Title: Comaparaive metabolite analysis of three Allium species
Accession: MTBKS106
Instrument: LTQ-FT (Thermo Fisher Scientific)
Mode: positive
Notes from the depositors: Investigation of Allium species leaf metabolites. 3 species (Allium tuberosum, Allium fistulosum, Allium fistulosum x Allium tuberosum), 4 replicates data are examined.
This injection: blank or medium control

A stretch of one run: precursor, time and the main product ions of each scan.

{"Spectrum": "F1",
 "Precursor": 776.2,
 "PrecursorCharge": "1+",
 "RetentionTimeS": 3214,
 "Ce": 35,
 "mz_array": [267.1, 281.1, 341.1, 355.1, 371.1, 429.0, 444.9, 502.9, 739.8, 740.6],
 "intensity_array": [21, 100, 32, 28, 40, 64, 43, 80, 37, 92]}

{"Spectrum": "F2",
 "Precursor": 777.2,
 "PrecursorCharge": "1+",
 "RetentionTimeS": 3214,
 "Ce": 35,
 "mz_array": [372.0, 581.8, 592.9, 645.8, 703.1, 732.8, 740.6, 744.8, 758.6, 759.5],
 "intensity_array": [20, 18, 21, 20, 23, 18, 41, 20, 100, 50]}

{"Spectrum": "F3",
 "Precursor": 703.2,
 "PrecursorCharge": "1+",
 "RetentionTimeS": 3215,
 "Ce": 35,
 "mz_array": [371.1, 372.1, 429.1, 430.1, 445.0, 446.0, 666.3, 667.5, 684.4, 685.4],
 "intensity_array": [45, 42, 62, 87, 41, 95, 34, 100, 57, 78]}

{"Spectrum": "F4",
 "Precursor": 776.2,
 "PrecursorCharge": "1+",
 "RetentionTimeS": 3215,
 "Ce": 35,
 "mz_array": [281.2, 428.9, 502.9, 553.4, 645.6, 701.8, 739.4, 740.3, 757.5, 759.3],
 "intensity_array": [100, 49, 59, 42, 46, 39, 39, 88, 99, 53]}

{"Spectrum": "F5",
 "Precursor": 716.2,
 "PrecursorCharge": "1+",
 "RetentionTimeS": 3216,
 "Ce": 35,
 "mz_array": [223.0, 267.1, 281.1, 296.9, 325.1, 341.0, 355.0, 371.0, 429.0, 444.9],
 "intensity_array": [12, 27, 29, 11, 11, 53, 51, 54, 100, 65]}

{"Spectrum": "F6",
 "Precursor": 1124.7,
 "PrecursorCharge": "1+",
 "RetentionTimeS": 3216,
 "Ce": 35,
 "mz_array": [864.6, 994.6, 995.6, 1038.7, 1065.6, 1066.6, 1067.7, 1096.6, 1105.6, 1106.6],
 "intensity_array": [2, 4, 7, 4, 43, 100, 5, 4, 9, 25]}

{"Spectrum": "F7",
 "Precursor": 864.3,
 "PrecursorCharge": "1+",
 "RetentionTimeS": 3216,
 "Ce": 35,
 "mz_array": [251.1, 267.1, 281.1, 325.0, 341.0, 355.0, 371.1, 429.1, 444.9, 502.9],
 "intensity_array": [13, 29, 46, 15, 32, 100, 40, 30, 33, 17]}

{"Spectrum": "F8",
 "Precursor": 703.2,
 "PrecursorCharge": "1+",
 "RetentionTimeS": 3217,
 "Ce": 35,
 "mz_array": [371.0, 372.0, 428.9, 430.0, 445.0, 446.0, 666.5, 667.5, 684.6, 685.5],
 "intensity_array": [47, 48, 58, 100, 44, 79, 44, 97, 90, 45]}

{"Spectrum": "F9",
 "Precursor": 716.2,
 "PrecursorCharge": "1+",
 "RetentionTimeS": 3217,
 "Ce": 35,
 "mz_array": [223.1, 267.1, 281.1, 297.0, 325.1, 341.0, 355.1, 371.0, 429.0, 444.9],
 "intensity_array": [12, 23, 26, 13, 12, 50, 47, 55, 100, 68]}

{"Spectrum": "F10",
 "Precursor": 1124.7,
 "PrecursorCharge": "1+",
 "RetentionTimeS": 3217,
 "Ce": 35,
 "mz_array": [994.8, 995.7, 1038.7, 1065.7, 1066.6, 1067.7, 1096.6, 1105.7, 1106.7],
 "intensity_array": [4, 5, 3, 33, 100, 5, 4, 8, 25]}

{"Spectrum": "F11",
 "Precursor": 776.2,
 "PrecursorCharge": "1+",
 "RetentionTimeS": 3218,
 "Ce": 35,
 "mz_array": [281.2, 341.0, 355.0, 429.1, 444.9, 502.9, 739.4, 740.5, 757.5, 759.4],
 "intensity_array": [54, 22, 24, 25, 33, 37, 22, 100, 61, 29]}

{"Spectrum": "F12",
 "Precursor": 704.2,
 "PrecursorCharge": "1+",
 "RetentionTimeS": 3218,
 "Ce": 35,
 "mz_array": [373.1, 430.9, 444.9, 447.0, 566.3, 657.5, 667.5, 668.6, 685.5, 686.4],
 "intensity_array": [35, 81, 45, 38, 35, 42, 52, 66, 100, 98]}

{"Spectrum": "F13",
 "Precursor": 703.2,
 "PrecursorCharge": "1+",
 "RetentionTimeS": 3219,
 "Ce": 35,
 "mz_array": [356.1, 371.1, 372.1, 428.9, 430.0, 446.0, 666.6, 667.6, 684.6, 685.5],
 "intensity_array": [39, 42, 35, 100, 96, 83, 50, 99, 85, 94]}

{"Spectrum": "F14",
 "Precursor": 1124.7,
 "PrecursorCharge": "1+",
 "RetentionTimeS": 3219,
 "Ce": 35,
 "mz_array": [864.6, 994.8, 995.6, 1038.6, 1065.8, 1066.6, 1067.6, 1096.6, 1105.8, 1106.7],
 "intensity_array": [2, 4, 8, 4, 33, 100, 9, 4, 7, 28]}

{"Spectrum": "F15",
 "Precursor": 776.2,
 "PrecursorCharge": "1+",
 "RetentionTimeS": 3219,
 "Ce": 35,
 "mz_array": [281.2, 355.1, 371.1, 428.9, 503.0, 578.9, 739.4, 757.7, 758.4, 759.4],
 "intensity_array": [36, 42, 34, 35, 72, 70, 49, 90, 100, 63]}

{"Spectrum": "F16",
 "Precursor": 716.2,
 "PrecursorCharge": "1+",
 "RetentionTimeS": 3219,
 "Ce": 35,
 "mz_array": [223.1, 267.1, 281.1, 297.0, 325.1, 341.1, 355.0, 371.0, 429.0, 444.9],
 "intensity_array": [9, 23, 23, 12, 9, 46, 43, 53, 100, 60]}

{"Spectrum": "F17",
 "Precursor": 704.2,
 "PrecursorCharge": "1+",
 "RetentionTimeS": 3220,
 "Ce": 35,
 "mz_array": [431.2, 521.5, 643.6, 657.7, 659.6, 668.5, 671.4, 675.6, 685.6, 686.6],
 "intensity_array": [16, 13, 13, 20, 21, 18, 14, 14, 98, 100]}

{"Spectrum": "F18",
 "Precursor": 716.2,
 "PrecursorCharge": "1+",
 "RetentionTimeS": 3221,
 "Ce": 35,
 "mz_array": [223.1, 267.1, 281.2, 296.9, 325.1, 341.0, 355.2, 370.9, 429.0, 445.0],
 "intensity_array": [10, 24, 23, 13, 11, 49, 50, 53, 100, 67]}

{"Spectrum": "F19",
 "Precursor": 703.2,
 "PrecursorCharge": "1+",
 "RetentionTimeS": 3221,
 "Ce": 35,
 "mz_array": [342.0, 355.2, 371.1, 429.0, 430.1, 444.7, 446.0, 667.5, 684.6, 685.5],
 "intensity_array": [29, 34, 38, 78, 100, 52, 58, 100, 42, 35]}

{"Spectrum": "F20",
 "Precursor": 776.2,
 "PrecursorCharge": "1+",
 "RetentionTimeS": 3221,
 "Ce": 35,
 "mz_array": [281.1, 355.0, 371.0, 429.1, 444.8, 503.0, 739.5, 740.5, 757.5, 758.5],
 "intensity_array": [98, 34, 64, 56, 59, 100, 45, 98, 38, 35]}

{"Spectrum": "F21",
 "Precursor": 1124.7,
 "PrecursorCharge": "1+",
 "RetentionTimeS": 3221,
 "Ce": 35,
 "mz_array": [994.6, 995.6, 1038.7, 1065.7, 1066.6, 1067.7, 1096.7, 1105.7, 1106.7],
 "intensity_array": [4, 7, 3, 38, 100, 8, 3, 12, 23]}

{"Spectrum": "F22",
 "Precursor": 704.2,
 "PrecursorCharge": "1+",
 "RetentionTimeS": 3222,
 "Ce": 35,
 "mz_array": [373.1, 428.9, 430.0, 431.1, 445.8, 446.9, 667.5, 668.4, 685.5, 686.6],
 "intensity_array": [50, 46, 39, 90, 37, 66, 42, 100, 83, 90]}

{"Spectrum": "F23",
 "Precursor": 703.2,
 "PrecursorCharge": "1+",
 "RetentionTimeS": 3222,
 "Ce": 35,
 "mz_array": [281.2, 355.1, 370.9, 372.0, 429.0, 430.1, 444.9, 446.0, 667.6, 685.4],
 "intensity_array": [37, 36, 35, 44, 65, 100, 51, 72, 86, 46]}

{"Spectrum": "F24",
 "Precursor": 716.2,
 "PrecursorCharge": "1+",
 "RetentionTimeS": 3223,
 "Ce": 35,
 "mz_array": [223.1, 267.0, 281.1, 296.9, 325.1, 341.0, 355.1, 370.9, 429.0, 444.9],
 "intensity_array": [12, 27, 25, 13, 12, 47, 45, 52, 100, 65]}

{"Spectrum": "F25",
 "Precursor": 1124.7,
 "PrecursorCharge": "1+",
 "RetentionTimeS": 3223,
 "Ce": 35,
 "mz_array": [864.7, 994.6, 995.6, 1038.7, 1065.8, 1066.6, 1067.7, 1096.7, 1105.6, 1106.7],
 "intensity_array": [2, 2, 5, 3, 34, 100, 7, 4, 4, 28]}

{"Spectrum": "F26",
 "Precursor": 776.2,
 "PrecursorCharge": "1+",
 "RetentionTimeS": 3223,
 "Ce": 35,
 "mz_array": [281.2, 355.1, 428.9, 502.7, 701.8, 740.0, 740.6, 757.4, 758.7, 759.4],
 "intensity_array": [68, 49, 45, 71, 53, 58, 56, 100, 78, 61]}

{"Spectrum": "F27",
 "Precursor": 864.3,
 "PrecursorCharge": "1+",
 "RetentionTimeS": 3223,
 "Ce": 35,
 "mz_array": [251.0, 267.1, 281.1, 325.1, 341.0, 355.1, 370.9, 429.0, 445.0, 502.8],
 "intensity_array": [10, 34, 47, 14, 33, 100, 37, 38, 31, 16]}

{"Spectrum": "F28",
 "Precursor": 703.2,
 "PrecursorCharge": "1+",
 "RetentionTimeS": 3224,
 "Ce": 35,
 "mz_array": [356.0, 371.0, 372.0, 430.1, 446.0, 665.2, 666.4, 667.5, 684.6, 685.4],
 "intensity_array": [47, 40, 48, 92, 40, 52, 45, 79, 65, 100]}

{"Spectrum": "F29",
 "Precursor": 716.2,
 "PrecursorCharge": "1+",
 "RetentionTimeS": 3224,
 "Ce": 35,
 "mz_array": [223.1, 267.1, 281.2, 297.0, 325.1, 341.0, 355.1, 370.9, 428.9, 445.0],
 "intensity_array": [10, 26, 24, 13, 12, 49, 49, 52, 100, 62]}

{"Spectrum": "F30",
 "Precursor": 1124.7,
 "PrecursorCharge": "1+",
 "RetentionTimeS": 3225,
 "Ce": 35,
 "mz_array": [994.6, 995.6, 1037.6, 1038.7, 1065.6, 1066.6, 1067.6, 1096.7, 1105.6, 1106.6],
 "intensity_array": [4, 7, 2, 4, 62, 100, 5, 3, 15, 25]}

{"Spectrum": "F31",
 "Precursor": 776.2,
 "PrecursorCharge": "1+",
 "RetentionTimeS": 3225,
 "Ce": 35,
 "mz_array": [281.0, 631.4, 645.0, 645.8, 687.7, 701.9, 740.3, 757.4, 758.3, 759.3],
 "intensity_array": [25, 26, 33, 31, 26, 57, 35, 100, 68, 61]}

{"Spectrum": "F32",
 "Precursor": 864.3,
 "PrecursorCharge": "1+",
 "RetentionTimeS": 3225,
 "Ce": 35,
 "mz_array": [251.1, 267.0, 281.1, 325.1, 341.1, 355.2, 370.9, 429.0, 444.9, 502.9],
 "intensity_array": [10, 24, 47, 13, 31, 100, 37, 30, 31, 16]}

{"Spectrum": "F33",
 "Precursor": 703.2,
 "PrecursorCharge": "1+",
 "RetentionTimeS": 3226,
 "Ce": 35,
 "mz_array": [355.2, 429.0, 430.0, 444.8, 446.1, 657.8, 666.5, 667.6, 684.5, 685.6],
 "intensity_array": [38, 60, 60, 47, 76, 25, 57, 100, 93, 71]}

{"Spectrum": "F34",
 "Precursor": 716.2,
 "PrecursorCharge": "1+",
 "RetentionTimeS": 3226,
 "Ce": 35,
 "mz_array": [223.1, 251.1, 267.0, 281.1, 297.0, 341.0, 355.1, 371.0, 429.1, 444.9],
 "intensity_array": [10, 9, 22, 22, 12, 49, 40, 47, 100, 59]}

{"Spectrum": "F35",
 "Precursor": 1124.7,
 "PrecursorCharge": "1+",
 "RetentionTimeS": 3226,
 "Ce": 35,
 "mz_array": [864.6, 994.6, 995.6, 1038.7, 1065.6, 1066.6, 1067.6, 1096.7, 1105.6, 1106.7],
 "intensity_array": [2, 3, 7, 4, 51, 100, 8, 4, 13, 27]}

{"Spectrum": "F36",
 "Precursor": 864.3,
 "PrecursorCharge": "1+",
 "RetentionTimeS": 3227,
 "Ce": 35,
 "mz_array": [267.1, 281.1, 325.1, 341.1, 355.1, 370.9, 429.1, 444.9, 503.0, 814.4],
 "intensity_array": [25, 38, 12, 28, 100, 36, 31, 30, 15, 10]}

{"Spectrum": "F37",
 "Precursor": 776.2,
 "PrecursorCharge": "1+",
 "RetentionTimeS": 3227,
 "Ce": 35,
 "mz_array": [489.1, 502.6, 554.7, 687.6, 701.9, 715.6, 740.4, 757.5, 758.3, 759.1],
 "intensity_array": [32, 32, 35, 29, 49, 37, 44, 64, 100, 95]}

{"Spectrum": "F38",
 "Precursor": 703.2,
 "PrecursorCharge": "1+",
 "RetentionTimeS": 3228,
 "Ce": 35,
 "mz_array": [356.1, 370.8, 429.2, 430.0, 445.1, 445.9, 666.7, 667.6, 684.5, 685.5],
 "intensity_array": [45, 34, 47, 100, 53, 66, 70, 76, 98, 86]}

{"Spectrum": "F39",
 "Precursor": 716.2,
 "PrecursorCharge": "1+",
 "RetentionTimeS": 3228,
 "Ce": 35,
 "mz_array": [223.0, 267.1, 281.2, 296.9, 325.1, 341.0, 355.1, 370.9, 429.1, 445.0],
 "intensity_array": [11, 24, 24, 11, 9, 45, 43, 56, 100, 56]}

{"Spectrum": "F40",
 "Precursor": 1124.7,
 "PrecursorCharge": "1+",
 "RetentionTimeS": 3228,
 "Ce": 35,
 "mz_array": [994.7, 995.6, 1038.7, 1065.6, 1066.6, 1067.6, 1096.6, 1105.7, 1106.7, 1107.7],
 "intensity_array": [5, 6, 3, 40, 100, 8, 4, 9, 25, 2]}

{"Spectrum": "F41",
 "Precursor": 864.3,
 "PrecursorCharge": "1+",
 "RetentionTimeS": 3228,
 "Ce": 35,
 "mz_array": [251.1, 267.1, 281.0, 325.1, 341.1, 355.1, 371.0, 429.0, 445.0, 503.0],
 "intensity_array": [13, 28, 43, 12, 28, 100, 33, 27, 26, 14]}

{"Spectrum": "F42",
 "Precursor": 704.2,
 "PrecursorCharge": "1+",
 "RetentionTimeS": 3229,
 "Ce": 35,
 "mz_array": [283.0, 431.0, 447.0, 508.8, 630.4, 657.5, 668.6, 671.6, 685.6, 686.4],
 "intensity_array": [26, 27, 17, 16, 18, 17, 40, 21, 100, 68]}

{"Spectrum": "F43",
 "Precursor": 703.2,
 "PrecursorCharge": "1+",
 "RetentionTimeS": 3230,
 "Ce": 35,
 "mz_array": [341.2, 370.9, 372.0, 429.1, 429.9, 446.0, 666.2, 667.4, 684.4, 685.5],
 "intensity_array": [40, 31, 39, 68, 100, 62, 43, 69, 76, 95]}

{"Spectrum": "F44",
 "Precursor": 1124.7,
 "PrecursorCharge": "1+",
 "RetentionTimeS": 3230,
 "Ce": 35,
 "mz_array": [864.7, 994.6, 995.6, 1038.6, 1065.6, 1066.6, 1067.7, 1096.7, 1105.6, 1106.6],
 "intensity_array": [2, 5, 7, 5, 48, 100, 6, 3, 11, 21]}

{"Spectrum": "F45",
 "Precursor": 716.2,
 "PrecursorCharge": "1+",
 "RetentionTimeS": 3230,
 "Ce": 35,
 "mz_array": [223.1, 267.1, 281.2, 297.0, 325.0, 341.0, 355.1, 371.0, 429.0, 444.9],
 "intensity_array": [10, 26, 25, 13, 11, 54, 46, 53, 100, 65]}

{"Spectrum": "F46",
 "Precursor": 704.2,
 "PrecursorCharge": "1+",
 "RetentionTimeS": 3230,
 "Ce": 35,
 "mz_array": [371.0, 431.1, 643.6, 644.6, 649.6, 657.6, 667.6, 672.6, 685.4, 686.4],
 "intensity_array": [10, 22, 26, 16, 11, 19, 14, 11, 32, 100]}

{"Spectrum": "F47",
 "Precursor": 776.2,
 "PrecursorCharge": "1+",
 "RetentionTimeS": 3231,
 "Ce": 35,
 "mz_array": [281.2, 341.0, 702.1, 703.6, 715.4, 729.3, 740.6, 757.6, 758.8, 759.4],
 "intensity_array": [14, 13, 34, 17, 15, 15, 16, 100, 48, 15]}

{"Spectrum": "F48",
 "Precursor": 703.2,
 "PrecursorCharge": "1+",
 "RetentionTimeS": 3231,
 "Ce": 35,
 "mz_array": [371.1, 372.0, 429.0, 429.9, 446.0, 666.6, 667.5, 671.3, 684.5, 685.4],
 "intensity_array": [31, 47, 41, 95, 40, 48, 42, 24, 80, 100]}

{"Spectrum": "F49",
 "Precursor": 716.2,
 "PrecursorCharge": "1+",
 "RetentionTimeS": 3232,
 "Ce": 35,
 "mz_array": [223.1, 267.1, 281.1, 296.9, 325.1, 341.0, 355.0, 371.0, 429.0, 445.0],
 "intensity_array": [10, 26, 21, 12, 11, 50, 47, 53, 100, 63]}

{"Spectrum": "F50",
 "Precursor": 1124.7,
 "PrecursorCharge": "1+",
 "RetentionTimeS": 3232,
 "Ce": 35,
 "mz_array": [994.5, 995.6, 1038.7, 1065.7, 1066.6, 1067.7, 1096.7, 1105.7, 1106.7],
 "intensity_array": [3, 7, 5, 36, 100, 6, 4, 9, 24]}

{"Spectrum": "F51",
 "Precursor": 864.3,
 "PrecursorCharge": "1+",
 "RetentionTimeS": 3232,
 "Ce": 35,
 "mz_array": [251.0, 267.1, 281.1, 325.1, 341.1, 355.1, 371.0, 429.0, 445.0, 502.9],
 "intensity_array": [8, 29, 45, 12, 26, 100, 40, 31, 25, 14]}

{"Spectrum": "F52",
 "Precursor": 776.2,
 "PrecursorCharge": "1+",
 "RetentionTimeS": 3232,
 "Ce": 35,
 "mz_array": [485.2, 495.1, 543.4, 645.5, 702.2, 729.6, 737.8, 757.5, 758.5, 759.4],
 "intensity_array": [27, 26, 22, 57, 98, 29, 28, 100, 89, 62]}

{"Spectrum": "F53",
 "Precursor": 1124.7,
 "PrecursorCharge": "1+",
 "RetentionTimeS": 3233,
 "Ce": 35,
 "mz_array": [864.5, 994.6, 995.6, 1038.7, 1065.8, 1066.7, 1067.7, 1096.6, 1105.7, 1106.7],
 "intensity_array": [2, 2, 8, 4, 47, 100, 7, 5, 9, 24]}

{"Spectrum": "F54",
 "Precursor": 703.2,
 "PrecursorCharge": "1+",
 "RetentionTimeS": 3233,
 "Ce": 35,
 "mz_array": [341.0, 370.9, 371.9, 429.0, 429.9, 445.1, 446.1, 666.7, 667.6, 684.6],
 "intensity_array": [38, 56, 45, 69, 100, 71, 85, 67, 96, 42]}

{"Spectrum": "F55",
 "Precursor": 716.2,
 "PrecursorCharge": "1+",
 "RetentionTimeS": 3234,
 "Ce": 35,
 "mz_array": [223.1, 267.1, 281.1, 297.1, 325.1, 341.1, 355.1, 371.0, 429.0, 444.9],
 "intensity_array": [11, 24, 22, 14, 12, 50, 49, 55, 100, 64]}

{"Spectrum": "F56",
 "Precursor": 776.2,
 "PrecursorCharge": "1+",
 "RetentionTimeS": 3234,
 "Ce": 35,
 "mz_array": [281.2, 341.1, 355.1, 371.0, 429.0, 444.8, 502.9, 739.7, 740.6, 757.6],
 "intensity_array": [65, 16, 24, 29, 27, 18, 75, 25, 100, 22]}

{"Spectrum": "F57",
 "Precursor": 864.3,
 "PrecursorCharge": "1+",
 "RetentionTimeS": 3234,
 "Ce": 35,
 "mz_array": [251.0, 267.0, 281.1, 325.1, 341.1, 355.2, 371.0, 428.9, 444.9, 502.9],
 "intensity_array": [12, 22, 41, 11, 29, 100, 29, 25, 26, 15]}

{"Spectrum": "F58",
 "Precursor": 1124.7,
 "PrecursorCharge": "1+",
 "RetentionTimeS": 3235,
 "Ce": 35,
 "mz_array": [994.6, 995.5, 1037.6, 1038.7, 1065.6, 1066.6, 1067.6, 1096.7, 1105.6, 1106.6],
 "intensity_array": [5, 9, 2, 4, 57, 100, 7, 3, 13, 23]}

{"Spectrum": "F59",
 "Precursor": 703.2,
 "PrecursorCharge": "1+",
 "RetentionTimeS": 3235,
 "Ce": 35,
 "mz_array": [341.0, 355.1, 428.9, 430.0, 444.8, 446.0, 666.3, 667.4, 684.5, 685.3],
 "intensity_array": [45, 35, 57, 71, 49, 71, 37, 100, 53, 67]}

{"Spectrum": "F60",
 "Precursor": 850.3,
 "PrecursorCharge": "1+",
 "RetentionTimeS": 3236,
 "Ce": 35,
 "mz_array": [267.1, 281.0, 355.1, 371.1, 429.1, 444.9, 814.4, 830.4, 831.4, 832.5],
 "intensity_array": [26, 27, 100, 31, 36, 35, 97, 52, 71, 52]}

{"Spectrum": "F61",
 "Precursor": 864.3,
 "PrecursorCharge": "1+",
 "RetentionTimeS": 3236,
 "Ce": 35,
 "mz_array": [251.0, 267.0, 281.2, 325.0, 341.2, 355.1, 371.0, 429.0, 444.9, 502.9],
 "intensity_array": [11, 28, 44, 13, 30, 100, 30, 30, 28, 15]}

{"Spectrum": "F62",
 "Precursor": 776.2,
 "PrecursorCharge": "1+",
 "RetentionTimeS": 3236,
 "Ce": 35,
 "mz_array": [281.1, 341.0, 631.2, 645.4, 702.2, 739.7, 753.9, 757.6, 758.6, 759.4],
 "intensity_array": [44, 21, 28, 29, 61, 37, 21, 68, 100, 44]}

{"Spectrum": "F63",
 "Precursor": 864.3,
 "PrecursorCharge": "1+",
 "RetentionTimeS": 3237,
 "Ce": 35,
 "mz_array": [251.0, 267.1, 281.1, 325.1, 341.1, 355.1, 370.9, 429.0, 444.9, 502.9],
 "intensity_array": [10, 30, 45, 13, 28, 100, 41, 30, 29, 17]}

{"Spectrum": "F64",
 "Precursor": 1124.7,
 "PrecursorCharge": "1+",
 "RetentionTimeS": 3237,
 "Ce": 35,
 "mz_array": [994.6, 995.7, 1038.7, 1065.6, 1066.6, 1067.6, 1095.6, 1096.6, 1105.6, 1106.6],
 "intensity_array": [5, 7, 4, 57, 100, 5, 2, 4, 13, 26]}

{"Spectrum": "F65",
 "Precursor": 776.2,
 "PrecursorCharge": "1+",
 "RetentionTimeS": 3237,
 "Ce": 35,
 "mz_array": [267.1, 281.1, 429.2, 502.8, 645.5, 701.9, 740.6, 757.7, 758.5, 759.6],
 "intensity_array": [52, 78, 43, 56, 43, 62, 66, 100, 69, 43]}

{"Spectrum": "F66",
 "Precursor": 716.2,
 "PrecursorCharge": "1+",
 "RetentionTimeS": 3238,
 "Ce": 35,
 "mz_array": [223.1, 267.1, 281.1, 297.0, 325.1, 341.0, 355.0, 371.0, 429.0, 444.9],
 "intensity_array": [12, 25, 24, 11, 11, 51, 48, 51, 100, 60]}

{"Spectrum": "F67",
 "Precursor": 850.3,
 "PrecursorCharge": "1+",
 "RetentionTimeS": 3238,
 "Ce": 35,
 "mz_array": [267.0, 281.1, 355.0, 371.0, 444.8, 502.9, 813.8, 814.7, 830.6, 831.5],
 "intensity_array": [26, 46, 100, 27, 33, 19, 27, 57, 50, 72]}

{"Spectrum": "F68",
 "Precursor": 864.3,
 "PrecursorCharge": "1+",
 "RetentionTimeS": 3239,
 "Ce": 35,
 "mz_array": [251.1, 267.0, 281.1, 325.1, 341.1, 355.1, 371.0, 429.0, 444.9, 503.0],
 "intensity_array": [10, 31, 41, 13, 24, 100, 40, 32, 33, 16]}

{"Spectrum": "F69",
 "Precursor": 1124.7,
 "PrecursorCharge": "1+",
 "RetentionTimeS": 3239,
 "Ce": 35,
 "mz_array": [864.5, 994.6, 995.6, 1038.7, 1065.8, 1066.7, 1067.6, 1096.8, 1105.6, 1106.7],
 "intensity_array": [3, 5, 7, 4, 65, 100, 6, 4, 13, 29]}

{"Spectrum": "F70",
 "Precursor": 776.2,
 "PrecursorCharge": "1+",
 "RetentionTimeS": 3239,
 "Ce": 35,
 "mz_array": [281.2, 355.1, 371.0, 445.0, 502.9, 739.6, 740.6, 757.6, 758.5, 759.6],
 "intensity_array": [82, 51, 74, 61, 70, 58, 100, 89, 47, 56]}

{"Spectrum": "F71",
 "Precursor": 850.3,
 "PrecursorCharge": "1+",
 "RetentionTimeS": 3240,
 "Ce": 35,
 "mz_array": [267.1, 281.1, 355.0, 371.0, 429.1, 444.9, 502.9, 814.5, 830.5, 831.7],
 "intensity_array": [22, 29, 100, 20, 19, 22, 19, 68, 29, 26]}

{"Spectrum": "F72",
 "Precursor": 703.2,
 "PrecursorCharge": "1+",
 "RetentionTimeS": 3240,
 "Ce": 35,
 "mz_array": [355.2, 371.0, 429.0, 430.0, 444.9, 446.0, 666.8, 667.6, 684.4, 685.4],
 "intensity_array": [42, 69, 100, 95, 86, 51, 75, 62, 50, 61]}

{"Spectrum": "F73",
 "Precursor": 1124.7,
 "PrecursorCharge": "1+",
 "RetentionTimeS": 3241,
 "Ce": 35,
 "mz_array": [994.5, 995.6, 1038.7, 1065.6, 1066.6, 1067.7, 1096.6, 1105.7, 1106.7],
 "intensity_array": [3, 7, 3, 43, 100, 5, 3, 10, 22]}

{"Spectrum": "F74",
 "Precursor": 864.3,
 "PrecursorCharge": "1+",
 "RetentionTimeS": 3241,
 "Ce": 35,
 "mz_array": [251.0, 267.1, 281.1, 325.1, 341.1, 355.1, 371.0, 429.1, 444.9, 814.5],
 "intensity_array": [13, 32, 40, 19, 25, 100, 39, 29, 33, 13]}

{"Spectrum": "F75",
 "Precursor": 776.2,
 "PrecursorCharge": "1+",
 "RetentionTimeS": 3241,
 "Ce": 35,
 "mz_array": [281.2, 429.0, 702.2, 715.6, 717.3, 740.6, 744.7, 757.6, 758.6, 759.5],
 "intensity_array": [32, 28, 62, 20, 22, 37, 22, 100, 41, 26]}

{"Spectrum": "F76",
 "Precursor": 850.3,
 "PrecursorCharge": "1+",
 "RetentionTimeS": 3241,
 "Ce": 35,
 "mz_array": [281.1, 355.2, 371.2, 445.0, 562.9, 814.2, 814.9, 830.5, 831.5, 832.7],
 "intensity_array": [32, 82, 33, 36, 29, 36, 62, 82, 100, 40]}

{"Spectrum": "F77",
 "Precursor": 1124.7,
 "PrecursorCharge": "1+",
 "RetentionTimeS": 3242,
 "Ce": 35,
 "mz_array": [863.6, 994.8, 995.7, 1038.6, 1065.7, 1066.6, 1067.7, 1096.7, 1105.7, 1106.7],
 "intensity_array": [2, 5, 7, 4, 45, 100, 7, 4, 10, 23]}

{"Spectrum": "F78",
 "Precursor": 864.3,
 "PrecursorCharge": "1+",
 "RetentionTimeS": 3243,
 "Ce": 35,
 "mz_array": [251.0, 267.0, 281.1, 325.0, 341.1, 355.1, 371.1, 429.0, 444.9, 502.9],
 "intensity_array": [10, 23, 47, 13, 27, 100, 36, 30, 31, 11]}

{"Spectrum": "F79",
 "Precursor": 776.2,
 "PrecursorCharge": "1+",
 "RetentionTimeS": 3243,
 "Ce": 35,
 "mz_array": [281.0, 454.4, 502.9, 610.2, 702.0, 739.4, 740.5, 757.2, 758.1, 758.8],
 "intensity_array": [47, 34, 44, 34, 81, 32, 77, 67, 100, 40]}

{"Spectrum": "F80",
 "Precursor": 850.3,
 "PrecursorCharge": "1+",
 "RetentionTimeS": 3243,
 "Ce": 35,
 "mz_array": [281.1, 341.0, 355.1, 371.0, 445.0, 814.0, 814.7, 830.5, 831.4, 832.3],
 "intensity_array": [49, 28, 100, 27, 32, 44, 74, 65, 84, 34]}

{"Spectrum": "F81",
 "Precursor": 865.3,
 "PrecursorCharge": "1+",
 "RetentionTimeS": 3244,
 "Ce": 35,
 "mz_array": [267.0, 281.1, 325.0, 341.0, 355.1, 356.1, 370.9, 429.0, 444.9, 503.0],
 "intensity_array": [31, 46, 12, 32, 100, 18, 44, 31, 32, 14]}

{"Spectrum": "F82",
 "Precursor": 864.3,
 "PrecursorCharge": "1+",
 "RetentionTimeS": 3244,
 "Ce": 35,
 "mz_array": [251.0, 267.1, 281.1, 341.1, 355.1, 371.0, 429.0, 444.9, 502.8, 814.6],
 "intensity_array": [12, 31, 47, 32, 100, 46, 31, 31, 17, 10]}

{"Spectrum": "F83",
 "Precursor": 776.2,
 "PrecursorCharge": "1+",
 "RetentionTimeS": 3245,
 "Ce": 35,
 "mz_array": [281.0, 355.2, 428.9, 502.9, 702.1, 739.5, 740.5, 757.6, 758.5, 759.3],
 "intensity_array": [100, 41, 60, 52, 36, 47, 93, 47, 40, 36]}

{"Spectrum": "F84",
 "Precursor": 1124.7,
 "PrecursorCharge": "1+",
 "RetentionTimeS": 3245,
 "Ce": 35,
 "mz_array": [994.6, 995.7, 1038.7, 1065.7, 1066.6, 1067.7, 1095.6, 1096.7, 1105.6, 1106.6],
 "intensity_array": [7, 6, 4, 76, 100, 7, 3, 4, 18, 27]}

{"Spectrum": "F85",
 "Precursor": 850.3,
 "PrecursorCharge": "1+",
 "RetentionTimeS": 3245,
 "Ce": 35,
 "mz_array": [267.1, 281.1, 355.0, 370.9, 428.9, 503.0, 813.8, 814.6, 830.5, 831.4],
 "intensity_array": [21, 34, 100, 25, 28, 21, 25, 78, 51, 41]}

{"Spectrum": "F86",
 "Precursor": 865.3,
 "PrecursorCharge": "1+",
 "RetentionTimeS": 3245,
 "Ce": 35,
 "mz_array": [267.0, 281.0, 325.1, 341.0, 355.1, 356.1, 370.9, 429.0, 444.9, 502.9],
 "intensity_array": [29, 44, 12, 27, 100, 15, 39, 23, 34, 14]}

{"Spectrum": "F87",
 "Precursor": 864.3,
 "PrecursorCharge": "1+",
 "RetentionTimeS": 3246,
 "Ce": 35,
 "mz_array": [251.0, 267.1, 281.1, 325.1, 341.1, 355.1, 371.0, 429.1, 445.0, 502.9],
 "intensity_array": [9, 28, 39, 10, 27, 100, 31, 29, 28, 12]}

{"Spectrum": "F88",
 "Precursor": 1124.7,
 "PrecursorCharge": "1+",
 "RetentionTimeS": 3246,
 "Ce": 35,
 "mz_array": [994.6, 995.6, 1037.9, 1038.7, 1065.7, 1066.7, 1067.7, 1096.7, 1105.7, 1106.7],
 "intensity_array": [5, 8, 3, 3, 69, 100, 5, 4, 15, 25]}

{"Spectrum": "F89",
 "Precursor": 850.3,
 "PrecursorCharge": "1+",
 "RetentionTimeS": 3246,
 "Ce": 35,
 "mz_array": [267.0, 281.2, 355.2, 371.2, 429.1, 814.3, 814.9, 830.5, 831.6, 832.5],
 "intensity_array": [38, 45, 100, 57, 28, 57, 33, 82, 61, 27]}

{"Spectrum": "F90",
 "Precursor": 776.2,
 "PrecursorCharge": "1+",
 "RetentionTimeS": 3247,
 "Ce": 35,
 "mz_array": [281.1, 341.1, 355.0, 429.0, 445.0, 502.9, 702.2, 740.5, 757.5, 759.5],
 "intensity_array": [54, 40, 36, 42, 32, 58, 41, 72, 100, 47]}

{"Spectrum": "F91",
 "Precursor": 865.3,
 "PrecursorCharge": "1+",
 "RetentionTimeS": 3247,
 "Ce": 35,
 "mz_array": [251.0, 267.1, 281.0, 325.1, 341.1, 355.1, 370.9, 429.0, 444.9, 502.8],
 "intensity_array": [11, 31, 48, 9, 27, 100, 45, 32, 31, 13]}

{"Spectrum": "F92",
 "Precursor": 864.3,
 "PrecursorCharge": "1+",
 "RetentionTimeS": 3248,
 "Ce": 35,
 "mz_array": [251.0, 267.1, 281.1, 325.2, 341.0, 355.1, 370.9, 429.1, 445.0, 502.9],
 "intensity_array": [9, 31, 40, 15, 31, 100, 37, 35, 29, 15]}

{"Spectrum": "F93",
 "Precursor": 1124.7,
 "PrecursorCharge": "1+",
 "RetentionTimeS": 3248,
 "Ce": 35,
 "mz_array": [864.4, 994.6, 995.6, 1038.7, 1065.6, 1066.6, 1067.7, 1096.6, 1105.6, 1106.6],
 "intensity_array": [2, 4, 6, 3, 63, 100, 7, 3, 12, 25]}

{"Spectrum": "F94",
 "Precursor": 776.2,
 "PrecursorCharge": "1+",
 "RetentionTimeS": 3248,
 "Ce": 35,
 "mz_array": [281.0, 553.4, 702.1, 729.4, 730.5, 739.7, 740.5, 757.4, 758.3, 759.3],
 "intensity_array": [41, 37, 51, 49, 30, 42, 53, 92, 100, 32]}

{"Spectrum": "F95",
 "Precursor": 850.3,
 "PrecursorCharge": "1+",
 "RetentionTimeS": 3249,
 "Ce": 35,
 "mz_array": [281.1, 341.1, 355.1, 371.0, 429.1, 813.5, 814.6, 830.4, 831.6, 832.6],
 "intensity_array": [41, 28, 100, 28, 31, 29, 87, 56, 48, 32]}

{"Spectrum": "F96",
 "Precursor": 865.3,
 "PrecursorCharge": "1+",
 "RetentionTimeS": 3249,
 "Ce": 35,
 "mz_array": [251.0, 267.0, 281.1, 325.1, 341.2, 355.0, 371.0, 429.0, 444.8, 502.8],
 "intensity_array": [8, 26, 44, 12, 28, 100, 34, 29, 28, 12]}

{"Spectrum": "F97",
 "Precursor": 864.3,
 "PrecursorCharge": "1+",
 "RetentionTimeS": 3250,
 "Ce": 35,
 "mz_array": [251.1, 267.1, 281.0, 341.1, 355.0, 371.0, 429.0, 444.9, 503.0, 814.5],
 "intensity_array": [10, 27, 48, 24, 100, 36, 29, 26, 11, 8]}

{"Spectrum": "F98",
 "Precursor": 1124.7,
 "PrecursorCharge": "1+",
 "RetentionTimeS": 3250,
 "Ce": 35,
 "mz_array": [994.6, 995.6, 1038.8, 1065.6, 1066.7, 1067.7, 1096.7, 1105.6, 1106.7, 1107.6],
 "intensity_array": [5, 7, 4, 64, 100, 6, 4, 14, 24, 2]}

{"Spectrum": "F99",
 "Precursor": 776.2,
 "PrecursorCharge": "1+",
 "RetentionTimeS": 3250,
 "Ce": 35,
 "mz_array": [281.1, 341.1, 355.0, 371.0, 429.0, 445.1, 502.9, 740.5, 757.4, 758.6],
 "intensity_array": [70, 25, 27, 57, 39, 23, 78, 100, 74, 38]}

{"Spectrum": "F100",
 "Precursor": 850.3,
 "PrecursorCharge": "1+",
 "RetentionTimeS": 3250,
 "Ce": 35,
 "mz_array": [267.1, 281.1, 355.1, 371.1, 429.0, 553.7, 814.5, 830.6, 831.6, 832.4],
 "intensity_array": [19, 46, 100, 26, 27, 18, 78, 69, 76, 31]}
